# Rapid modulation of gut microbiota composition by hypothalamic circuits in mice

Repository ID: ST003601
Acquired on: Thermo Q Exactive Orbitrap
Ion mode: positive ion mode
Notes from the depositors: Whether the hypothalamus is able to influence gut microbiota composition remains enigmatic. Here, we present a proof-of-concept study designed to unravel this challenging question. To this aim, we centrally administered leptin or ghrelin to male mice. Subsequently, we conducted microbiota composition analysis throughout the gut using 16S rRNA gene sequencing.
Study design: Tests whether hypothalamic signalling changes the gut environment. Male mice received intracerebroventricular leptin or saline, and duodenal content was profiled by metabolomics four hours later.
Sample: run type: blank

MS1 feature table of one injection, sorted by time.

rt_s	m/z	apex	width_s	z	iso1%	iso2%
25	310.8055	3.6e4	32	-	-	-
25	168.0654	3.2e4	29	-	-	-
25	171.9593	2.8e4	39	-	-	-
28	208.0717	3.9e4	13	-	-	-
28	150.1278	3.9e4	42	-	-	-
28	173.9566	3.6e4	58	-	-	-
28	234.9468	3.4e4	29	-	-	-
28	144.1383	2.9e4	22	-	-	-
28	214.1184	2.4e4	26	-	-	-
31	182.9783	4.7e4	22	-	-	-
31	134.0713	2.4e4	32	-	-	-
35	375.7854	3.7e4	32	-	-	-
38	83.0407	1.3e5	26	-	-	-
38	95.0572	4.5e4	71	-	-	-
38	201.8649	4.0e4	35	-	-	-
38	140.0707	3.8e4	16	-	-	-
38	81.0258	3.6e4	29	-	-	-
38	191.8853	3.3e4	42	-	-	-
38	165.1021	3.3e4	35	-	-	-
38	212.9859	3.2e4	35	-	-	-
38	525.2874	2.5e4	16	-	-	-
38	99.0634	2.5e4	22	-	-	-
41	123.9407	2.8e4	13	-	-	-
41	135.0790	2.6e4	29	-	-	-
44	215.1253	3.0e4	32	-	-	-
48	124.0393	2.1e4	19	-	-	-
54	267.1717	2.0e5	19	-	-	-
54	95.0853	3.4e4	45	-	-	-
57	83.0635	2.6e5	26	-	-	-
57	152.0706	7.9e4	32	-	-	-
61	318.8863	3.2e5	13	-	-	-
61	186.9809	3.2e5	64	-	-	-
61	209.9458	3.1e5	13	-	-	-
61	155.1177	3.1e5	13	-	-	-
61	174.9927	3.0e5	19	-	-	-
61	133.0971	3.0e5	13	-	-	-
61	261.1305	3.0e5	13	-	-	-
61	134.1175	3.0e5	13	-	-	-
61	136.0968	2.8e5	13	-	-	-
61	130.0974	2.8e5	13	-	-	-
61	150.1124	2.8e5	13	-	-	-
61	139.0866	2.7e5	29	-	-	-
61	173.1285	2.7e5	13	-	-	-
61	142.0976	2.6e5	13	-	-	-
61	143.1179	2.6e5	13	-	-	-
61	157.0058	2.5e5	13	-	-	-
61	223.9882	2.5e5	64	-	-	-
61	62.0603	2.5e5	32	-	-	-
61	116.0818	2.5e5	13	-	-	-
61	389.2571	2.5e5	67	-	-	-
61	608.3850	2.4e5	16	-	-	-
61	147.1126	2.2e5	16	-	-	-
61	165.1121	2.2e5	16	-	-	-
61	110.5185	2.2e5	13	-	-	-
61	139.9879	2.2e5	67	-	-	-
61	169.0971	2.2e5	13	-	-	-
61	148.0967	2.1e5	16	-	-	-
61	122.5470	2.1e5	16	-	-	-
61	187.1076	2.1e5	13	-	-	-
61	131.1178	2.1e5	13	-	-	-
61	97.9683	2.0e5	13	-	-	-
61	137.9873	1.9e5	13	-	-	-
61	158.0924	1.9e5	13	-	-	-
61	144.1132	1.7e5	16	-	-	-
61	185.1284	1.7e5	19	-	-	-
61	162.1123	1.7e5	13	-	-	-
61	172.1080	1.6e5	13	-	-	-
61	156.1131	1.6e5	16	-	-	-
61	154.0974	1.6e5	29	-	-	-
61	161.0920	1.6e5	13	-	-	-
61	146.0923	1.6e5	16	-	-	-
61	169.1335	1.6e5	23	-	-	-
61	168.1130	1.5e5	16	-	-	-
61	175.1077	1.5e5	16	-	-	-
61	153.1021	1.5e5	19	-	-	-
61	144.1019	1.5e5	23	-	-	-
61	209.1384	1.4e5	29	-	-	-
61	170.0923	1.4e5	26	-	-	-
61	161.1283	1.4e5	19	-	-	-
61	320.8833	1.4e5	10	-	-	-
61	205.0169	1.4e5	13	-	-	-
61	189.1231	1.4e5	13	-	-	-
61	169.9772	1.3e5	13	-	-	-
61	200.9957	1.3e5	13	-	-	-
61	102.0662	1.3e5	13	-	-	-
61	160.0968	1.3e5	29	-	-	-
61	136.9999	1.3e5	13	-	-	-
61	164.1280	1.3e5	23	-	-	-
61	186.1237	1.2e5	13	-	-	-
61	652.4106	1.2e5	19	-	-	-
61	226.1646	1.2e5	29	-	-	-
61	89.5041	1.2e5	13	-	-	-
61	222.0162	1.2e5	13	-	-	-
61	113.1073	1.2e5	29	-	-	-
61	232.1906	1.2e5	55	-	-	-
61	81.0423	1.2e5	32	-	-	-
61	182.1386	1.1e5	23	-	-	-
61	138.1026	1.1e5	16	-	-	-
61	184.1080	1.1e5	19	-	-	-
61	139.9628	1.1e5	16	-	-	-
61	144.9352	1.0e5	16	-	-	-
61	148.1330	1.0e5	13	-	-	-
61	128.9507	1.0e5	23	-	-	-
61	203.1388	1.0e5	10	-	-	-
61	145.1082	1.0e5	26	-	-	-
61	126.1025	9.5e4	36	-	-	-
61	166.0975	9.3e4	39	-	-	-
61	246.1699	9.3e4	26	-	-	-
61	158.1175	8.9e4	26	-	-	-
61	114.1026	8.7e4	23	-	-	-
61	146.1175	8.7e4	32	-	-	-
61	180.1129	8.6e4	26	-	-	-
61	118.1225	8.6e4	16	-	-	-
61	199.1076	8.2e4	26	-	-	-
61	150.1024	7.5e4	23	-	-	-
61	133.1052	7.0e4	16	-	-	-
61	100.0869	5.8e4	29	-	-	-
61	180.1019	5.7e4	16	-	-	-
61	196.0167	5.6e4	23	-	-	-
61	81.0251	5.3e4	197	-	-	-
61	172.1331	5.0e4	42	-	-	-
61	89.0596	4.9e4	52	-	-	-
61	152.1181	4.4e4	39	-	-	-
64	83.0810	2.0e5	48	-	-	-
64	174.1125	4.4e4	68	-	-	-
64	166.0862	2.7e4	19	-	-	-
67	137.0589	2.1e5	13	-	-	-
67	192.1747	6.3e4	13	-	-	-
67	151.0866	3.1e4	23	-	-	-
70	198.9067	2.5e5	26	-	-	-
70	115.0502	8.6e4	26	-	-	-
70	200.9035	7.0e4	23	-	-	-
70	115.0947	4.2e4	16	-	-	-
70	121.0396	3.3e4	13	-	-	-
70	158.0811	2.7e4	55	-	-	-
73	196.9096	2.5e5	77	-	-	-
73	98.0713	2.1e5	29	-	-	-
73	85.0396	1.8e5	23	-	-	-
73	155.0814	1.8e5	29	-	-	-
73	139.0502	1.7e5	19	-	-	-
73	282.1003	1.1e5	26	-	-	-
73	137.0821	9.2e4	32	-	-	-
73	168.0689	8.5e4	19	-	-	-
73	170.0964	7.8e4	26	-	-	-
73	162.0662	6.7e4	13	-	-	-
73	168.0767	6.6e4	16	-	-	-
73	125.0822	5.5e4	39	-	-	-
73	178.1589	5.4e4	16	-	-	-
73	210.0794	4.6e4	23	-	-	-
73	163.0977	4.3e4	19	-	-	-
73	164.1434	4.0e4	16	-	-	-
73	127.0614	3.5e4	52	-	-	-
73	182.0924	3.2e4	116	-	-	-
73	185.1033	3.2e4	19	-	-	-
73	533.3252	3.1e4	13	-	-	-
73	172.1524	2.5e4	16	-	-	-
73	144.0656	2.5e4	19	-	-	-
77	108.0808	1.9e5	16	-	-	-
77	150.1278	4.9e4	23	-	-	-
77	124.0586	3.2e4	42	-	-	-
77	84.0556	3.1e4	45	-	-	-
77	149.0821	3.0e4	84	-	-	-
77	170.1175	2.9e4	19	-	-	-
77	171.0764	2.9e4	36	-	-	-
80	152.1070	1.2e5	16	-	-	-
80	140.1183	5.2e4	13	-	-	-
83	146.9875	4.7e4	48	-	-	-
86	168.1230	2.1e5	13	-	-	-
86	146.9756	6.0e4	48	-	-	-
86	147.0281	2.0e4	35	-	-	-
90	283.1748	2.7e5	13	-	-	-
90	327.2007	1.9e5	23	-	-	-
90	305.1567	1.6e5	13	-	-	-
90	124.0757	1.5e5	126	-	-	-
90	146.9877	3.6e4	45	-	-	-
90	144.9917	2.5e4	32	-	-	-
93	393.2091	1.1e5	123	-	-	-
93	349.1829	9.1e4	35	-	-	-
93	371.2270	8.7e4	32	-	-	-
93	88.5088	3.1e4	26	-	-	-
93	182.9936	2.8e4	110	-	-	-
93	173.9566	2.7e4	26	-	-	-
93	223.9641	2.4e4	65	-	-	-
93	184.9893	2.2e4	55	-	-	-
93	90.5066	2.0e4	35	-	-	-
96	381.2531	1.2e5	13	-	-	-
96	106.0525	7.4e4	39	-	-	-
96	183.0765	2.1e4	29	-	-	-
99	218.1750	5.2e4	45	-	-	-
99	217.1183	2.1e4	32	-	-	-
103	121.0397	1.3e5	10	-	-	-
103	390.2590	3.5e4	39	-	-	-
103	124.0393	2.4e4	32	-	-	-
103	111.5216	2.3e4	39	-	-	-
103	145.0607	2.1e4	19	-	-	-
103	171.9593	2.0e4	100	-	-	-
106	318.8863	5.5e4	113	-	-	-
106	415.2534	3.2e4	19	-	-	-
106	310.8054	2.7e4	26	-	-	-
106	220.8886	2.3e4	65	-	-	-
106	212.9859	2.1e4	48	-	-	-
106	181.9928	2.1e4	55	-	-	-
109	246.9235	6.8e4	123	-	-	-
109	195.9934	4.0e4	68	-	-	-
109	341.8525	2.9e4	97	-	-	-
109	68.9932	2.2e4	13	-	-	-
109	234.9469	2.2e4	26	-	-	-
109	141.0770	1.6e4	23	-	-	-
112	83.0398	1.6e5	26	-	-	-
112	481.2616	6.8e4	26	-	-	-
112	310.8545	5.0e4	87	-	-	-
112	222.0162	3.0e4	90	-	-	-
112	196.0168	2.6e4	32	-	-	-
112	370.7613	2.3e4	65	-	-	-
112	150.0760	2.2e4	32	-	-	-
112	201.9908	1.9e4	19	-	-	-
115	328.9150	5.1e4	90	-	-	-
115	80.0326	2.6e4	304	-	-	-
115	91.0502	2.4e4	52	-	-	-
115	241.0268	2.2e4	110	-	-	-
115	244.8885	2.1e4	94	-	-	-
119	377.7823	7.1e4	301	-	-	-
119	81.0648	4.0e4	32	-	-	-
119	363.8087	3.7e4	84	-	-	-
119	525.2878	3.3e4	19	-	-	-
119	135.0789	3.2e4	81	-	-	-
119	339.8553	3.0e4	116	-	-	-
119	115.0754	2.2e4	39	-	-	-
119	300.8259	2.0e4	32	-	-	-
119	199.9172	2.0e4	32	-	-	-
122	108.0556	2.2e4	23	-	-	-
125	564.3588	3.1e5	29	1	26	6
125	173.9590	3.1e4	94	-	-	-
125	145.0607	2.2e4	19	-	-	-
125	176.9526	2.1e4	45	-	-	-
125	151.0866	2.0e4	45	-	-	-
125	210.0794	2.0e4	71	-	-	-
125	219.1743	1.9e4	23	-	-	-
128	171.0764	3.4e4	58	-	-	-
128	234.9091	2.3e4	23	-	-	-
128	287.8885	2.2e4	87	-	-	-
128	144.0656	2.1e4	48	-	-	-
128	180.1230	1.7e4	23	-	-	-
132	83.0399	1.6e5	16	-	-	-
132	608.3850	1.5e5	29	1	26	-
132	183.9360	2.2e4	32	-	-	-
135	111.5215	2.7e4	65	-	-	-
138	137.0821	7.0e4	39	-	-	-
138	191.8853	3.9e4	129	-	-	-
138	292.9054	3.2e4	162	-	-	-
138	114.0549	2.4e4	87	-	-	-
138	415.2534	2.3e4	74	-	-	-
138	133.9263	2.2e4	52	-	-	-
138	164.1281	1.7e4	29	-	-	-
138	140.1183	1.7e4	13	-	-	-
141	83.0408	1.3e5	36	-	-	-
141	652.4109	7.5e4	26	-	-	-
141	326.3776	2.5e4	19	-	-	-
141	310.8055	2.2e4	48	-	-	-
141	95.0852	2.1e4	291	-	-	-
141	273.1670	2.0e4	65	-	-	-
141	187.1441	1.7e4	35	-	-	-
144	142.9386	3.4e4	278	-	-	-
144	160.9330	2.2e4	81	-	-	-
144	170.1287	1.9e4	45	-	-	-
148	249.8439	3.4e4	123	-	-	-
148	161.1283	2.7e4	26	-	-	-
148	108.0556	2.3e4	65	-	-	-
148	372.7591	2.3e4	84	-	-	-
148	158.1175	2.2e4	97	-	-	-
148	115.0947	2.2e4	58	-	-	-
148	234.9469	2.1e4	23	-	-	-
148	196.1081	2.0e4	45	-	-	-
148	240.1441	2.0e4	100	-	-	-
148	182.1386	2.0e4	61	-	-	-
148	425.2869	1.9e4	23	-	-	-
148	141.9537	1.8e4	29	-	-	-
148	201.0734	1.8e4	23	-	-	-
151	67.0418	3.0e5	13	-	-	-
151	144.9775	1.8e5	26	-	-	-
151	83.0802	1.6e5	23	-	-	-
151	146.9755	9.8e4	16	-	-	-
151	96.0574	5.8e4	94	-	-	-
151	146.9863	5.5e4	52	-	-	-
151	145.0284	4.8e4	52	-	-	-
151	203.8621	4.6e4	162	-	-	-
151	182.9786	3.1e4	42	-	-	-
151	696.4362	3.0e4	29	-	-	-
151	126.1277	2.6e4	123	-	-	-
151	147.0278	2.4e4	26	-	-	-
151	298.3464	2.4e4	26	-	-	-
151	110.0165	2.3e4	39	-	-	-
154	146.9745	6.7e4	42	-	-	-
154	99.0634	3.0e4	145	-	-	-
154	86.0712	2.4e4	13	-	-	-
157	83.0664	5.2e4	19	-	-	-
157	248.9205	3.2e4	68	-	-	-
157	189.0804	2.7e4	243	-	-	-
157	146.9322	2.4e4	32	-	-	-
157	250.9724	2.3e4	13	-	-	-
157	188.9577	2.3e4	58	-	-	-
161	112.0393	2.4e5	19	-	-	-
161	84.0443	1.1e5	68	-	-	-
164	81.0641	4.8e4	171	-	-	-
164	375.7855	4.0e4	311	-	-	-
164	358.7844	2.6e4	81	-	-	-
164	199.9172	2.3e4	26	-	-	-
164	148.0604	2.2e4	42	-	-	-
164	126.0549	2.1e4	217	-	-	-
164	139.9987	1.5e4	26	-	-	-
167	232.9116	1.2e5	333	-	-	-
167	173.9592	3.1e4	71	-	-	-
167	166.1075	2.5e4	65	-	-	-
167	195.9935	2.5e4	49	-	-	-
167	313.9831	2.5e4	58	-	-	-
170	201.8650	4.7e4	227	-	-	-
170	133.0794	2.3e4	45	-	-	-
174	190.9572	2.1e4	35	-	-	-
174	98.0964	1.6e4	26	-	-	-
177	95.0644	2.1e4	26	-	-	-
180	106.0526	6.9e4	71	-	-	-
180	144.1746	6.7e4	103	-	-	-
180	83.0690	3.3e4	55	-	-	-
180	157.1699	2.8e4	314	-	-	-
180	356.7876	2.6e4	91	-	-	-
180	83.0747	2.0e4	62	-	-	-
180	151.0866	1.6e4	36	-	-	-
180	150.0761	1.6e4	23	-	-	-
183	232.1906	1.4e5	23	-	-	-
183	82.0527	6.5e4	42	-	-	-
183	246.1699	6.0e4	19	-	-	-
183	146.1539	2.3e4	45	-	-	-
183	68.9932	2.2e4	71	-	-	-
183	227.1752	2.2e4	142	-	-	-
183	230.2112	2.0e4	26	-	-	-
183	144.0656	1.9e4	42	-	-	-
183	142.0612	1.9e4	91	-	-	-
183	201.0734	1.8e4	36	-	-	-
183	213.1595	1.6e4	13	-	-	-
186	84.0663	6.3e4	36	-	-	-
186	131.0350	2.7e4	39	-	-	-
186	145.0607	1.5e4	29	-	-	-
190	298.3465	2.2e5	13	-	-	-
190	83.0806	1.8e5	45	-	-	-
190	149.0822	2.6e4	49	-	-	-
190	190.1075	2.2e4	29	-	-	-
190	250.9723	2.1e4	42	-	-	-
190	223.9640	1.8e4	16	-	-	-
190	188.9785	1.7e4	29	-	-	-
190	148.0901	1.7e4	39	-	-	-
193	76.0758	2.1e5	91	-	-	-
193	101.0345	2.5e4	13	-	-	-
193	248.8859	2.2e4	52	-	-	-
193	128.9507	1.9e4	42	-	-	-
193	157.1334	1.8e4	45	-	-	-
196	246.8887	2.7e4	272	-	-	-
196	218.1751	2.6e4	16	-	-	-
196	147.0281	1.6e4	36	-	-	-
196	195.0877	1.4e4	23	-	-	-
199	145.0300	3.5e4	46	-	-	-
199	162.9069	1.9e4	55	-	-	-
199	185.1033	1.7e4	29	-	-	-
203	107.9668	1.8e5	288	-	-	-
203	83.0809	1.4e5	19	-	-	-
203	95.0572	5.1e4	136	-	-	-
203	182.1387	2.0e4	33	-	-	-
203	139.0976	1.8e4	29	-	-	-
206	367.2377	1.5e5	13	-	-	-
216	81.0477	1.2e5	13	-	-	-
216	653.4145	2.7e4	55	-	-	-
216	111.5214	1.6e4	23	-	-	-
216	189.0869	1.5e4	26	-	-	-
219	83.0799	1.0e5	26	-	-	-
219	95.0641	4.4e4	39	-	-	-
219	144.9901	4.3e4	130	-	-	-
219	121.9661	2.2e4	71	-	-	-
219	146.9328	2.0e4	78	-	-	-
219	152.1070	2.0e4	39	-	-	-
219	313.9830	1.9e4	32	-	-	-
222	106.0526	7.4e4	94	-	-	-
222	144.9361	4.3e4	42	-	-	-
222	242.8915	2.4e4	42	-	-	-
222	244.8886	2.1e4	55	-	-	-
222	199.1076	1.4e4	45	-	-	-
225	144.9744	7.1e4	36	-	-	-
225	146.9869	5.4e4	42	-	-	-
225	144.9917	3.0e4	62	-	-	-
225	173.9598	2.9e4	68	-	-	-
225	74.0983	2.4e4	29	-	-	-
225	188.9576	2.3e4	19	-	-	-
225	183.1128	2.3e4	32	-	-	-
225	218.1388	2.3e4	23	-	-	-
225	174.1125	2.1e4	58	-	-	-
225	230.2113	2.0e4	117	-	-	-
225	182.0221	1.9e4	26	-	-	-
225	141.9537	1.7e4	58	-	-	-
229	213.9361	6.1e4	110	-	-	-
229	238.0039	2.8e4	182	-	-	-
229	167.0815	2.1e4	45	-	-	-
229	370.7615	2.0e4	42	-	-	-
